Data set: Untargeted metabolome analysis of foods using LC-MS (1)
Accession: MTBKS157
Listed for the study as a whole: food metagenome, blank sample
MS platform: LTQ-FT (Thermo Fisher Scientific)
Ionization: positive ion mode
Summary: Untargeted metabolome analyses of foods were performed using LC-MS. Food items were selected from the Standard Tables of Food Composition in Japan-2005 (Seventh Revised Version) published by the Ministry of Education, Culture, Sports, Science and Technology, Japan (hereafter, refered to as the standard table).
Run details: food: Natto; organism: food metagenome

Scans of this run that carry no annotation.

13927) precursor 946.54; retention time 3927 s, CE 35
Product m/z:
411.916; 618.180; 739.747; 787.298
Relative:
211; 404; 509; 1000

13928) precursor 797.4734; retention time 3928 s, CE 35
Product m/z:
383.304; 405.379; 411.424; 423.402; 441.309; 458.731; 580.956; 581.570; 599.370; 617.137
Relative:
30; 52; 33; 420; 485; 27; 18; 151; 1000; 144

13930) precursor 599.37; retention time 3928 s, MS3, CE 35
Product m/z:
177.083; 241.171; 245.331; 299.031; 323.182; 405.548; 419.195; 423.355; 441.306; 581.488
Relative:
129; 207; 116; 166; 269; 348; 208; 1000; 258; 887

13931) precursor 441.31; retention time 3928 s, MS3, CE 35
Product m/z:
151.015; 186.962; 194.897; 247.028; 329.644; 365.490; 367.439; 405.463; 411.770; 423.389
Relative:
62; 68; 96; 85; 147; 91; 106; 314; 135; 1000

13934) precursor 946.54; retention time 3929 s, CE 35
Product m/z:
552.419; 686.252; 708.577; 800.324; 918.137
Relative:
809; 604; 574; 1000; 976

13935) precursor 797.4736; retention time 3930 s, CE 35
Product m/z:
301.312; 351.083; 365.289; 405.426; 423.302; 441.315; 458.970; 581.348; 599.378; 616.963
Relative:
15; 24; 18; 75; 376; 554; 15; 175; 1000; 160

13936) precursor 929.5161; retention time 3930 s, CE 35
Product m/z:
287.170; 363.395; 441.319; 500.105; 581.234; 635.209; 798.546; 919.197
Relative:
147; 229; 1000; 263; 284; 133; 263; 393

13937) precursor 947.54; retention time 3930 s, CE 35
Product m/z:
284.013; 425.411; 612.376; 704.397; 717.616; 719.631; 724.830; 801.414; 815.856; 929.678
Relative:
661; 113; 261; 526; 566; 1000; 542; 971; 415; 302

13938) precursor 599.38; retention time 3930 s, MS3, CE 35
Product m/z:
201.171; 219.243; 295.455; 351.293; 365.305; 379.290; 405.467; 422.939; 423.610; 581.408
Relative:
162; 111; 161; 131; 151; 228; 166; 120; 1000; 862

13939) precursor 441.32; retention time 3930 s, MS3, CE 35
Product m/z:
189.292; 195.186; 216.949; 233.231; 261.045; 301.189; 383.438; 405.395; 411.325; 423.444
Relative:
70; 110; 81; 85; 94; 104; 111; 249; 169; 1000

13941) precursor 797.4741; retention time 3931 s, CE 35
Product m/z:
339.115; 351.223; 365.372; 405.243; 423.386; 441.292; 581.356; 599.268; 616.422; 617.065
Relative:
21; 21; 30; 79; 491; 625; 236; 1000; 21; 147

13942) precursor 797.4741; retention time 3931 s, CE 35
Product m/z:
423.334; 424.321; 441.224; 442.230; 581.377; 582.497; 599.330; 600.424; 617.047; 618.048
Relative:
235; 446; 307; 411; 92; 304; 364; 1000; 52; 127

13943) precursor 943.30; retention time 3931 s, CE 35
Product m/z:
298.370; 894.825; 925.130
Relative:
170; 1000; 167

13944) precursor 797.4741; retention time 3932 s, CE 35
Product m/z:
423.373; 441.439; 442.479; 443.523; 582.499; 583.336; 599.810; 600.650; 601.549; 619.178
Relative:
250; 460; 368; 422; 292; 335; 1000; 439; 853; 247

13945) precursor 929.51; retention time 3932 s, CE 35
Product m/z:
329.287; 581.499; 599.494; 763.791; 797.167
Relative:
618; 129; 1000; 145; 215

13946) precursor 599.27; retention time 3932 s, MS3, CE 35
Product m/z:
295.421; 315.602; 341.363; 344.850; 379.125; 405.390; 421.456; 423.353; 441.227; 581.403
Relative:
84; 116; 82; 75; 123; 244; 192; 431; 349; 1000

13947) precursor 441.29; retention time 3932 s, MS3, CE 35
Product m/z:
189.071; 195.377; 215.255; 247.203; 261.116; 287.338; 315.347; 411.226; 422.839; 423.493
Relative:
129; 79; 56; 79; 73; 41; 46; 77; 62; 1000

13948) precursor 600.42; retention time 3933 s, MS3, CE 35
Product m/z:
216.326; 217.242; 262.352; 272.951; 384.029; 406.714; 424.515; 441.605; 442.345; 582.411
Relative:
131; 124; 77; 76; 161; 81; 613; 65; 208; 1000

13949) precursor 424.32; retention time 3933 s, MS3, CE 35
Product m/z:
133.118; 145.359; 191.127; 207.210; 253.159; 259.205; 284.163; 330.535; 406.248
Relative:
243; 299; 200; 302; 1000; 243; 581; 387; 880

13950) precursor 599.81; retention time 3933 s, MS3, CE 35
Product m/z:
273.059; 297.174; 352.850; 420.393; 423.296; 442.252; 489.417; 545.545; 581.573; 582.481
Relative:
269; 126; 206; 493; 179; 158; 303; 666; 1000; 303

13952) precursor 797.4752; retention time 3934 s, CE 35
Product m/z:
406.479; 423.021; 423.770; 441.408; 442.444; 581.680; 582.566; 599.434; 600.374; 618.126
Relative:
82; 68; 165; 253; 717; 148; 220; 438; 1000; 195

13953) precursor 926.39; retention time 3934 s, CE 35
Product m/z:
283.057; 571.779; 682.722; 704.824
Relative:
1000; 466; 669; 425

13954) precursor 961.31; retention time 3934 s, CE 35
Product m/z:
476.468; 542.401; 587.358; 712.456; 717.572; 787.878; 829.012; 853.456; 883.179; 942.939
Relative:
578; 665; 352; 327; 419; 731; 1000; 360; 584; 392

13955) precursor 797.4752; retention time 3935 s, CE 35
Product m/z:
424.520; 425.487; 441.331; 442.330; 443.410; 581.506; 583.403; 599.329; 600.346; 601.431
Relative:
594; 476; 313; 572; 292; 181; 301; 196; 321; 1000

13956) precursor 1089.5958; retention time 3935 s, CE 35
Product m/z:
1057.529
Relative:
1000

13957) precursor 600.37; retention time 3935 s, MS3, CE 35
Product m/z:
191.197; 272.428; 380.163; 406.169; 422.529; 424.411; 441.327; 442.473; 581.282; 582.401
Relative:
201; 264; 218; 281; 425; 171; 216; 797; 1000; 786

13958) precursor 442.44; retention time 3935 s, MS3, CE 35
Product m/z:
176.676; 188.231; 189.981; 195.308; 230.159; 246.934; 256.109; 257.325; 412.386; 424.415
Relative:
96; 71; 289; 125; 160; 171; 221; 135; 181; 1000

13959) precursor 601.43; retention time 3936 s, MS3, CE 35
Product m/z:
242.092; 352.007; 380.397; 423.324; 425.599; 443.765; 462.720; 581.396; 583.868
Relative:
696; 544; 478; 208; 1000; 952; 780; 790; 673

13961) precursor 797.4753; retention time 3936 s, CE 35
Product m/z:
423.331; 424.410; 441.326; 442.295; 581.357; 582.493; 599.278; 600.458; 617.108; 618.103
Relative:
316; 422; 412; 518; 63; 242; 445; 1000; 94; 182

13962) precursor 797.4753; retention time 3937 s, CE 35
Product m/z:
423.326; 424.350; 441.442; 442.246; 443.305; 582.497; 599.381; 600.325; 601.273; 618.282
Relative:
336; 462; 458; 461; 219; 247; 326; 1000; 796; 242

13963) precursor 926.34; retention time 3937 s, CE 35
Product m/z:
266.617; 440.396; 713.817; 779.565
Relative:
336; 1000; 706; 571

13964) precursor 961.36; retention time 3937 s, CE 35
Product m/z:
421.290; 442.262; 522.595; 829.481; 848.520; 887.370
Relative:
1000; 446; 494; 695; 574; 327

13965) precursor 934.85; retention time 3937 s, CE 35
Product m/z:
847.775; 873.712
Relative:
1000; 809

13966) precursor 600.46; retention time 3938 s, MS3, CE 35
Product m/z:
270.540; 281.120; 366.320; 368.285; 380.537; 423.322; 424.330; 442.265; 581.891; 582.500
Relative:
155; 136; 142; 196; 123; 526; 1000; 286; 820; 515

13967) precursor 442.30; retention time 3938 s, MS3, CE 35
Product m/z:
162.980; 192.059; 195.103; 198.787; 204.278; 221.939; 271.162; 296.241; 423.924; 424.659
Relative:
166; 179; 60; 283; 115; 105; 84; 85; 1000; 618

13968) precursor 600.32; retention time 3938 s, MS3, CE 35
Product m/z:
217.320; 229.095; 231.311; 308.014; 380.374; 424.572; 442.371; 538.460; 581.477; 582.565
Relative:
333; 344; 287; 365; 355; 372; 633; 377; 971; 1000

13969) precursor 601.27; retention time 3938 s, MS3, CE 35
Product m/z:
405.708; 406.350; 407.635; 420.451; 424.425; 427.612; 476.658; 565.766; 582.759; 583.804
Relative:
270; 700; 781; 256; 1000; 256; 301; 283; 615; 395

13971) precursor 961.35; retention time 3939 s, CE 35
Product m/z:
281.138; 785.825; 797.569; 829.752; 842.469; 938.796
Relative:
219; 245; 832; 1000; 806; 276

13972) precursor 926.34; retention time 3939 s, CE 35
Product m/z:
629.750; 637.375; 691.408
Relative:
227; 1000; 326

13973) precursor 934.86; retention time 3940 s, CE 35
Product m/z:
824.121
Relative:
1000

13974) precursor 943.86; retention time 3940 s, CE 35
Product m/z:
423.382; 441.348; 581.492; 599.296; 605.128; 617.004; 635.049; 763.092; 781.138; 797.198
Relative:
276; 402; 104; 689; 128; 423; 103; 44; 70; 1000

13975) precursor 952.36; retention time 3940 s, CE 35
Product m/z:
346.399; 493.518; 537.299; 543.305; 591.776; 662.380; 721.590; 852.084
Relative:
694; 1000; 503; 809; 317; 705; 479; 173

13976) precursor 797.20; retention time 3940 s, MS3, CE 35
Product m/z:
351.975; 383.425; 393.284; 411.507; 423.549; 479.719; 617.186
Relative:
435; 589; 388; 211; 1000; 162; 177

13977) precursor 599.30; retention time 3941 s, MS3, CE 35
Product m/z:
203.128; 247.198; 323.250; 365.262; 379.343; 405.414; 423.451; 425.410; 441.398; 581.464
Relative:
123; 69; 78; 72; 70; 105; 386; 94; 421; 1000

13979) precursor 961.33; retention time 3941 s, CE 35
Product m/z:
402.218; 847.467
Relative:
1000; 428

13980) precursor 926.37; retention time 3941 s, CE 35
Product m/z:
296.867; 603.404; 750.671
Relative:
1000; 987; 658

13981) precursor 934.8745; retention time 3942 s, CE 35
Product m/z:
430.441; 558.744
Relative:
844; 1000

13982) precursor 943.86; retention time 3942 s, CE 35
Product m/z:
423.409; 441.421; 581.358; 599.356; 605.207; 617.023; 635.141; 762.981; 781.125; 797.195
Relative:
217; 354; 95; 633; 156; 347; 94; 58; 103; 1000

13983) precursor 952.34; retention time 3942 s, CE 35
Product m/z:
484.972; 493.135; 740.068
Relative:
394; 1000; 370

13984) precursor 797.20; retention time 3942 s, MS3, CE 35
Product m/z:
423.689; 441.108; 581.063; 599.147; 617.394
Relative:
262; 1000; 494; 721; 424

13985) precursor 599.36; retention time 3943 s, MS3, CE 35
Product m/z:
229.281; 245.300; 259.126; 365.254; 379.682; 393.523; 405.456; 423.346; 441.413; 581.427
Relative:
99; 99; 91; 216; 84; 92; 98; 388; 607; 1000

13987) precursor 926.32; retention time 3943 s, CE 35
Product m/z:
292.790; 462.267; 583.598; 877.423
Relative:
274; 1000; 314; 332

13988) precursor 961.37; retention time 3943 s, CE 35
Product m/z:
558.633; 565.782; 656.691; 801.487; 813.216; 942.658
Relative:
923; 592; 635; 498; 978; 1000

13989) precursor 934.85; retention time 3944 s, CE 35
Product m/z:
657.441; 879.591
Relative:
312; 1000

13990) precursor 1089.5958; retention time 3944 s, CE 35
Product m/z:
707.757; 827.321; 878.578
Relative:
231; 1000; 133

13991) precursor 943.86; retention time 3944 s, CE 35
Product m/z:
423.390; 441.375; 581.513; 599.283; 605.257; 616.544; 617.223; 635.001; 781.110; 797.201
Relative:
271; 340; 99; 596; 109; 84; 309; 106; 70; 1000

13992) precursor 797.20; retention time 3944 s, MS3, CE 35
Product m/z:
217.195; 405.559; 423.454; 441.476; 567.123; 581.605; 599.451; 617.165; 635.184
Relative:
66; 122; 278; 273; 61; 233; 1000; 51; 166

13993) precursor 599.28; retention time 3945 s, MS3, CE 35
Product m/z:
309.104; 377.286; 381.381; 405.478; 423.472; 441.323; 475.544; 521.302; 563.292; 581.482
Relative:
76; 61; 85; 208; 609; 314; 70; 72; 107; 1000

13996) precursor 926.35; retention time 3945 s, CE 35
Product m/z:
276.293; 649.049; 769.700
Relative:
281; 744; 1000

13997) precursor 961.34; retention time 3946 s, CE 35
Product m/z:
441.335; 812.984; 826.345; 830.557; 838.655; 852.781; 894.347
Relative:
629; 217; 531; 332; 691; 1000; 313

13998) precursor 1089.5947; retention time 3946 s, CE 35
Product m/z:
445.357
Relative:
1000

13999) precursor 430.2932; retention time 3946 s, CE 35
Product m/z:
237.174; 264.976; 268.043; 287.300; 313.232; 366.252; 384.287; 394.311; 412.292
Relative:
28; 29; 12; 293; 561; 23; 335; 19; 1000

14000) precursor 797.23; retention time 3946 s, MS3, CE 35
Product m/z:
262.299; 311.508; 329.223; 353.184; 365.556; 405.394; 423.382; 441.388; 599.438; 616.998
Relative:
55; 107; 33; 42; 21; 52; 383; 1000; 764; 177

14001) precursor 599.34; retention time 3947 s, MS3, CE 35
Product m/z:
194.991; 247.118; 351.225; 405.424; 419.343; 421.554; 423.435; 441.331; 487.438; 581.470
Relative:
69; 119; 119; 441; 126; 75; 440; 187; 65; 1000

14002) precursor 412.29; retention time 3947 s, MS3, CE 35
Product m/z:
224.250; 240.141; 268.165; 272.270; 286.325; 313.292; 351.219; 366.361; 384.239; 394.282
Relative:
17; 43; 126; 39; 725; 31; 18; 310; 1000; 206

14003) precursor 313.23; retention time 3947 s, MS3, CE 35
Product m/z:
97.964; 172.970; 184.807; 187.148; 223.356; 224.135; 241.197; 267.378; 305.919
Relative:
135; 36; 28; 1000; 16; 182; 582; 38; 25

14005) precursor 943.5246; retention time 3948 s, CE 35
Product m/z:
423.385; 441.334; 581.386; 599.304; 600.313; 605.137; 617.149; 781.187; 797.227; 798.351
Relative:
217; 367; 105; 598; 139; 141; 347; 89; 1000; 226

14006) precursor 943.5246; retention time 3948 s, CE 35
Product m/z:
306.982; 338.891; 425.340; 581.316; 588.444; 599.613; 723.614; 741.717; 781.297; 799.274
Relative:
309; 206; 299; 245; 202; 915; 200; 362; 415; 1000

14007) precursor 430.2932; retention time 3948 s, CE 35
Product m/z:
237.231; 241.227; 287.199; 313.321; 384.297; 394.207; 412.285
Relative:
14; 12; 183; 515; 284; 24; 1000

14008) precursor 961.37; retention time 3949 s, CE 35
Product m/z:
357.665; 398.335; 409.046; 488.805; 583.390; 674.517; 716.528; 829.133; 830.744; 840.748
Relative:
410; 731; 226; 740; 140; 535; 1000; 521; 512; 216

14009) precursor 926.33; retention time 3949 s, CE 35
Product m/z:
313.332; 540.936; 794.913; 842.667; 852.313; 907.744
Relative:
103; 296; 82; 1000; 92; 167

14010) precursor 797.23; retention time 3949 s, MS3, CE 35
Product m/z:
305.388; 365.351; 423.408; 441.222; 581.516; 599.165; 599.768; 617.012
Relative:
60; 259; 1000; 715; 460; 382; 219; 159

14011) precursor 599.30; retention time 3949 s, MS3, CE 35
Product m/z:
203.128; 247.244; 351.361; 381.424; 405.410; 411.471; 423.451; 441.479; 563.516; 581.436
Relative:
110; 92; 76; 83; 141; 97; 442; 311; 95; 1000

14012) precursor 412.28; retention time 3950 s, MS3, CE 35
Product m/z:
130.189; 240.267; 268.239; 272.160; 286.302; 313.239; 366.255; 376.337; 384.213; 394.244
Relative:
12; 16; 61; 24; 524; 32; 241; 15; 1000; 191

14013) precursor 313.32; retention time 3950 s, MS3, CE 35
Product m/z:
97.981; 128.047; 143.026; 168.965; 187.154; 223.096; 224.265; 241.207
Relative:
275; 12; 45; 22; 739; 88; 241; 1000

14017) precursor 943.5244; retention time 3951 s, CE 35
Product m/z:
407.254; 441.139; 553.222; 558.420; 605.914; 649.282; 668.479; 814.722; 870.683; 882.285
Relative:
572; 416; 292; 261; 646; 261; 268; 486; 1000; 726

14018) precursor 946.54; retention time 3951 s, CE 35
Product m/z:
363.939; 415.177; 668.641; 671.451; 690.781; 765.101; 876.755; 900.814
Relative:
234; 117; 223; 251; 387; 385; 1000; 572

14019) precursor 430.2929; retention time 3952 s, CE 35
Product m/z:
241.300; 287.289; 313.248; 384.244; 394.200; 412.351
Relative:
11; 212; 558; 312; 26; 1000

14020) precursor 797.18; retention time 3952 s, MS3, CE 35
Product m/z:
248.388; 377.291; 423.427; 441.382; 581.637; 599.299; 616.860; 617.641
Relative:
278; 68; 301; 453; 174; 1000; 258; 134

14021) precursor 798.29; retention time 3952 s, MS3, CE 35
Product m/z:
235.260; 315.083; 351.071; 365.272; 405.485; 423.367; 441.254; 581.409; 599.376; 617.172
Relative:
24; 26; 35; 41; 119; 432; 532; 312; 1000; 217

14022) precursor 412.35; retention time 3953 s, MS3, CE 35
Product m/z:
224.262; 241.220; 254.286; 268.288; 272.208; 286.245; 313.254; 366.356; 384.258; 394.256
Relative:
30; 14; 29; 82; 43; 473; 35; 295; 1000; 89

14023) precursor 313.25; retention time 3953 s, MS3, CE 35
Product m/z:
97.944; 129.119; 143.121; 158.252; 173.006; 187.074; 209.728; 223.307; 224.169; 241.255
Relative:
90; 16; 16; 35; 15; 792; 22; 85; 513; 1000

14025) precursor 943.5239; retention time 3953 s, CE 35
Product m/z:
291.193; 441.855; 599.363; 617.100; 722.509; 796.838; 797.573; 831.391; 881.950; 921.233
Relative:
352; 766; 752; 828; 1000; 337; 838; 686; 562; 727

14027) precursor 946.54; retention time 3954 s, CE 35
Product m/z:
472.756; 563.844; 815.828; 832.457; 928.743
Relative:
338; 137; 363; 172; 1000

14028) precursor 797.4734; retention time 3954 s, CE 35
Product m/z:
320.866; 351.278; 405.304; 411.760; 423.377; 441.399; 581.426; 599.372; 617.065; 634.923
Relative:
46; 54; 91; 27; 531; 560; 188; 1000; 198; 23

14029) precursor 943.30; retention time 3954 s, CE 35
Product m/z:
395.085; 469.197; 486.406; 653.207; 662.536; 829.446; 900.325
Relative:
201; 246; 141; 458; 487; 1000; 366

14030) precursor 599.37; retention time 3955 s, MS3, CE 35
Product m/z:
198.989; 261.268; 267.511; 287.160; 383.178; 405.662; 419.472; 423.335; 441.319; 581.504
Relative:
85; 83; 94; 102; 148; 150; 184; 557; 440; 1000

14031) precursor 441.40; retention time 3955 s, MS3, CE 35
Product m/z:
148.841; 195.256; 205.419; 261.557; 275.032; 329.316; 339.189; 397.678; 405.408; 423.412
Relative:
68; 94; 197; 54; 64; 105; 62; 46; 161; 1000

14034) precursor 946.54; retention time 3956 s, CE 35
Product m/z:
272.905; 381.748; 752.753; 928.913; 936.789
Relative:
465; 1000; 672; 148; 366

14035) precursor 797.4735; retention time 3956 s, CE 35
Product m/z:
351.216; 405.334; 423.433; 440.750; 441.388; 581.344; 599.305; 617.045; 634.951; 779.456
Relative:
23; 54; 399; 45; 401; 196; 1000; 119; 22; 33

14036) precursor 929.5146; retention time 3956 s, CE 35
Product m/z:
405.469; 423.292; 441.277; 580.769; 581.442; 599.357; 741.425; 797.489; 822.561; 900.269
Relative:
262; 341; 494; 175; 225; 1000; 187; 458; 152; 242

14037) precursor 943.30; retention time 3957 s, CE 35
Product m/z:
352.925; 463.797; 608.522; 759.610; 769.873; 825.190; 854.130; 894.012; 924.594; 926.073
Relative:
334; 474; 442; 402; 440; 570; 1000; 821; 822; 713

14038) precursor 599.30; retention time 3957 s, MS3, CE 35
Product m/z:
203.334; 281.104; 285.423; 343.237; 365.751; 423.483; 441.339; 503.247; 553.453; 581.585
Relative:
76; 124; 80; 75; 192; 1000; 350; 81; 110; 597

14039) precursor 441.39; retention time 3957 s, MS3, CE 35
Product m/z:
161.184; 193.075; 207.141; 217.455; 287.370; 329.421; 383.357; 405.159; 410.896; 423.633
Relative:
383; 224; 406; 505; 200; 212; 96; 426; 369; 1000

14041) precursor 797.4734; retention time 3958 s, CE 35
Product m/z:
311.302; 351.168; 383.342; 405.355; 423.310; 441.302; 581.469; 598.701; 599.317; 617.076
Relative:
21; 23; 34; 98; 443; 660; 299; 34; 1000; 200

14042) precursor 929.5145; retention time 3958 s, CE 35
Product m/z:
442.380; 599.836; 600.475; 636.130; 787.323; 798.469; 805.419; 912.465; 913.345; 917.260
Relative:
554; 484; 625; 467; 734; 840; 808; 577; 1000; 509

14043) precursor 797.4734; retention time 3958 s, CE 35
Product m/z:
423.399; 424.300; 441.425; 442.394; 490.331; 581.452; 582.453; 599.388; 600.279; 617.079
Relative:
380; 272; 288; 501; 87; 185; 257; 504; 1000; 100

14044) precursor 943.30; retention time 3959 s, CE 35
Product m/z:
441.420; 606.793; 669.824; 682.323; 684.003; 809.093; 918.621
Relative:
413; 539; 420; 503; 201; 636; 1000

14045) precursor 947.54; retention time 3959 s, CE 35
Product m/z:
601.623; 706.362; 757.712; 822.509; 829.159; 835.422; 849.651; 874.049; 880.548; 931.784
Relative:
716; 353; 654; 620; 318; 807; 1000; 553; 768; 674

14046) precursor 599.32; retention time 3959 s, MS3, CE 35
Product m/z:
189.314; 205.261; 247.271; 295.788; 328.948; 381.364; 405.263; 419.417; 423.253; 581.515
Relative:
215; 194; 176; 186; 199; 179; 570; 317; 725; 1000

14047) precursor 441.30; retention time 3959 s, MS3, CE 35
Product m/z:
135.033; 215.313; 221.461; 245.195; 281.461; 405.611; 411.390; 423.467
Relative:
59; 119; 195; 132; 175; 156; 367; 1000

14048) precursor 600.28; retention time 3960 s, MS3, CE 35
Product m/z:
351.027; 392.804; 423.774; 424.616; 436.328; 442.160; 496.507; 556.254; 581.418; 582.422
Relative:
119; 126; 108; 962; 519; 142; 165; 1000; 154; 909

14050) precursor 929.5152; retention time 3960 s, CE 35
Product m/z:
381.794; 599.607; 635.742; 799.473; 824.476; 883.495; 894.841; 903.171; 906.633; 907.879
Relative:
607; 574; 351; 510; 815; 497; 1000; 544; 661; 515

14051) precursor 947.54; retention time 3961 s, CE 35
Product m/z:
273.135; 443.289; 507.321; 598.236; 709.438; 759.552; 795.261; 817.473; 913.247; 928.962
Relative:
420; 388; 405; 461; 598; 538; 666; 715; 1000; 600

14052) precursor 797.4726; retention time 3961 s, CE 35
Product m/z:
423.358; 424.375; 441.349; 442.308; 581.255; 582.524; 599.426; 600.371; 617.135; 618.233
Relative:
239; 295; 481; 627; 154; 128; 515; 1000; 117; 107

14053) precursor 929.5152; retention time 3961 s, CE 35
Product m/z:
511.929; 538.040; 648.049; 703.255; 716.051; 918.995
Relative:
239; 1000; 165; 746; 209; 802

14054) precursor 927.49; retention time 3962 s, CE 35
Product m/z:
315.043; 451.553; 513.228; 619.551; 638.679; 683.311; 723.480; 902.868; 904.997; 909.900
Relative:
186; 291; 401; 237; 327; 333; 202; 361; 1000; 201

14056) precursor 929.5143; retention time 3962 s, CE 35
Product m/z:
471.765; 512.311; 577.069; 684.891; 686.332; 783.459; 896.675
Relative:
145; 154; 165; 333; 167; 306; 1000

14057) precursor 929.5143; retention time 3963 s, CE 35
Product m/z:
557.613; 601.629; 637.404; 669.334; 800.402; 812.909; 833.007; 874.918; 880.181; 904.885
Relative:
430; 521; 1000; 406; 549; 872; 793; 690; 922; 521

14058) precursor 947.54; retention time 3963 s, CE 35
Product m/z:
601.547; 605.544; 609.607; 731.434; 816.596; 874.291; 876.820; 919.176; 919.905; 929.649
Relative:
651; 459; 408; 292; 377; 1000; 358; 362; 259; 483

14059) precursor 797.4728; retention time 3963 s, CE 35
Product m/z:
423.341; 424.322; 441.538; 442.381; 458.749; 582.039; 599.442; 600.376; 618.144; 770.089
Relative:
278; 359; 335; 485; 145; 300; 982; 1000; 250; 124

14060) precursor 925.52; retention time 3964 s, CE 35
Product m/z:
704.453; 739.437; 748.680; 801.926; 831.092; 863.573; 864.758; 865.593; 872.614; 889.976
Relative:
613; 983; 515; 515; 1000; 684; 488; 523; 662; 779

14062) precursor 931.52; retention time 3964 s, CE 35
Product m/z:
535.253; 650.551; 713.584; 740.812; 799.121; 839.119; 842.728; 859.646; 874.469; 914.052
Relative:
464; 383; 562; 1000; 439; 489; 645; 786; 783; 977

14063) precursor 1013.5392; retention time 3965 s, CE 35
Product m/z:
530.601; 680.438; 687.540; 727.773; 767.462; 914.629; 927.162; 974.190; 976.689; 995.400
Relative:
260; 302; 407; 249; 203; 494; 385; 357; 252; 1000

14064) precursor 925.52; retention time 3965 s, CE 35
Product m/z:
469.763; 592.368; 665.193; 714.261; 718.962; 744.662; 812.910; 814.712; 871.565; 889.357
Relative:
408; 564; 304; 690; 556; 285; 398; 390; 1000; 557

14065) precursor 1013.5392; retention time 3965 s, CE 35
Product m/z:
622.335; 744.611; 828.521; 854.992; 895.188; 915.591; 930.202; 957.753; 966.329; 996.345
Relative:
357; 443; 763; 761; 389; 671; 759; 1000; 480; 625

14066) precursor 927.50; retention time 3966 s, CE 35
Product m/z:
413.233; 584.096; 789.392; 813.481; 856.067; 873.502; 880.988; 895.724; 899.948; 909.450
Relative:
365; 389; 300; 200; 786; 413; 488; 269; 209; 1000

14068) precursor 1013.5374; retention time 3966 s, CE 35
Product m/z:
403.299; 499.400; 538.630; 670.002; 861.493; 871.394; 913.731; 916.583; 951.768; 995.635
Relative:
739; 862; 1000; 750; 786; 479; 772; 982; 255; 309
